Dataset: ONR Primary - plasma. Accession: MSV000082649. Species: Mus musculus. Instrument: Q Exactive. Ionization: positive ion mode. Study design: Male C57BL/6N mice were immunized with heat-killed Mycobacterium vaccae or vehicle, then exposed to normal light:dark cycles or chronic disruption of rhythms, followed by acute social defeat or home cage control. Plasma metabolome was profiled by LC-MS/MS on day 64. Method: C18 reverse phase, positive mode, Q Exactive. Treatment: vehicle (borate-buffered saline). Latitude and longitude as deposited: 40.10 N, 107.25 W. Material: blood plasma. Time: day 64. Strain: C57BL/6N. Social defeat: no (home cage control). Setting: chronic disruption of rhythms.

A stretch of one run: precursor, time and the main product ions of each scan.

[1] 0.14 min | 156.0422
72.9374 377
73.9379 60
74.0966 220
90.9478 209
113.9639 359
114.9648 66
115.9636 82
130.0626 67
131.9743 245
156.0422 999

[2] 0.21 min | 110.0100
68.9824 211
82.0139 117
86.9928 416
87.9934 22
100.0243 571
101.0250 29
105.0033 999
106.0040 57

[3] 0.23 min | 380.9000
62.9822 235
132.0030 78
171.9959 58
199.9907 999
204.0245 24
226.0061 37
255.0328 346
269.0479 107
295.0254 39
309.0406 42
323.0200 180
335.0206 49
337.0357 156
353.0314 66

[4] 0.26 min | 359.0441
62.9821 90
96.9222 22
132.0032 104
134.0187 47
138.0526 42
146.0187 46
160.0344 31
199.9906 206
204.0244 141
226.0062 36
243.0325 23
255.0328 87
257.0486 91
269.0482 550
287.0587 173
301.0381 120
315.0537 52
359.0439 999

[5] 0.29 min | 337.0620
62.9821 42
132.0031 192
138.0525 69
146.0188 66
160.0346 35
164.0295 36
175.0453 98
178.0088 61
203.0766 151
204.0244 290
217.0562 63
221.0873 56
233.0509 70
247.0663 70
261.0458 37
265.0639 26
279.0560 177
337.0616 999

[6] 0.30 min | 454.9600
74.9258 32
80.9479 417
86.9869 30
91.9114 40
96.9220 59
112.8949 39
307.2443 36
396.9905 999
418.9823 371

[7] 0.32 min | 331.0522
56.9653 370
125.1074 121
142.0178 92
146.0126 72
164.0230 139
181.0651 81
199.0753 206
200.0225 74
201.0545 75
217.0860 111
225.0548 699
231.0648 72
243.0652 675
261.0750 122
269.0441 353
287.0546 951
305.0657 283
331.0514 999

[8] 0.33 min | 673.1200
91.9099 25
199.9906 48
203.0763 23
204.0245 105
255.0314 24
312.6962 25
315.0797 614
337.0623 999
381.0251 286
397.9890 24
660.5904 23

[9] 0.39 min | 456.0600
56.9654 59
57.0715 25
68.9952 24
84.8746 25
107.1390 28
218.8181 33
225.0555 216
243.0647 196
251.0328 31
261.0761 56
263.1212 35
269.0446 154
287.0548 553
305.0652 170
331.0446 999
332.0474 37
349.0563 50

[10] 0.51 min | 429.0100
56.9654 49
115.9990 52
117.1542 60
136.0616 756
137.0660 73
153.0281 62
179.0268 51
225.0535 99
243.0643 131
269.0433 202
287.0546 492
304.9162 63
305.0652 129
331.0446 999
347.8697 61

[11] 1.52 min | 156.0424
72.9375 279
74.0968 179
90.9479 40
113.9640 251
115.9642 46
131.9744 169
156.0421 999

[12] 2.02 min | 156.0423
72.9374 250
74.0967 228
74.1006 37
90.9477 48
113.9636 284
114.9665 56
115.9641 61
130.0629 159
131.9740 78
132.9758 39
156.0421 999

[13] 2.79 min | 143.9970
78.9974 26
84.9599 999
97.0077 96
97.9914 24
102.9704 180
104.0091 27
120.0238 161
120.9809 85
121.9662 79
122.0193 541

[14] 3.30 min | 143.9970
84.9598 999
97.0076 136
102.9704 251
120.0237 218
120.9812 40
121.9662 103
122.0193 621
131.8293 23
134.0121 24

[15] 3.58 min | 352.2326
180.1980 47
244.7580 64
249.1929 368
258.3043 57
292.1995 999
293.2028 66
352.2328 821

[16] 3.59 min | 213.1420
63.9827 41
70.0781 40
129.0477 119
145.0428 246
146.8811 47
149.9403 86
151.0358 49
162.0680 41
179.1004 73
195.1319 200
213.1422 999

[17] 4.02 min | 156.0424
53.0073 33
72.9374 453
74.0967 192
90.9477 197
91.9102 52
103.1382 40
113.9636 514
114.9651 83
115.9641 283
116.0019 61
121.1640 55
130.0630 71
131.9746 217
156.0422 999

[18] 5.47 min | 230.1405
84.9597 161
124.0873 56
230.1403 999

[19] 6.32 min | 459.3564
66.9744 26
155.9947 32
179.1532 34
212.2174 34
459.3553 999

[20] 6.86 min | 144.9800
62.9295 187
103.9556 137
121.9661 999
144.9821 34

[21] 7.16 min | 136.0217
79.0544 54
93.0701 38
102.8717 33
107.0852 32
109.0753 36
112.8836 29
136.0215 999

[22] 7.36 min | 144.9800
62.9294 203
103.9556 135
121.9661 999
144.9821 36

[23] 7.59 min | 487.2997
57.0704 354
107.0355 26
119.9667 22
138.0195 25
263.0467 380
319.1090 472
375.1721 999
376.1757 51
431.2351 130
451.3033 154

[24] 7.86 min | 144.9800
62.9294 190
103.9555 139
121.9661 999
144.9823 34

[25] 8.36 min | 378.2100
101.0373 65
335.1673 652
337.1820 999
338.1856 257
355.1926 987
356.1963 90

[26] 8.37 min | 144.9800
62.9295 205
103.9556 146
121.9662 999
144.9822 35

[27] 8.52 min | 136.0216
70.9421 26
94.8996 154
103.8833 31
109.0763 150
136.0217 999

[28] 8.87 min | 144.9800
62.9295 210
103.9556 156
121.9661 999
144.9822 32

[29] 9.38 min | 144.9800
62.9294 207
103.9556 143
121.9661 999
144.9821 32

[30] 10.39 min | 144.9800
62.9295 178
103.9555 158
120.9651 61
121.9662 999
144.9827 25
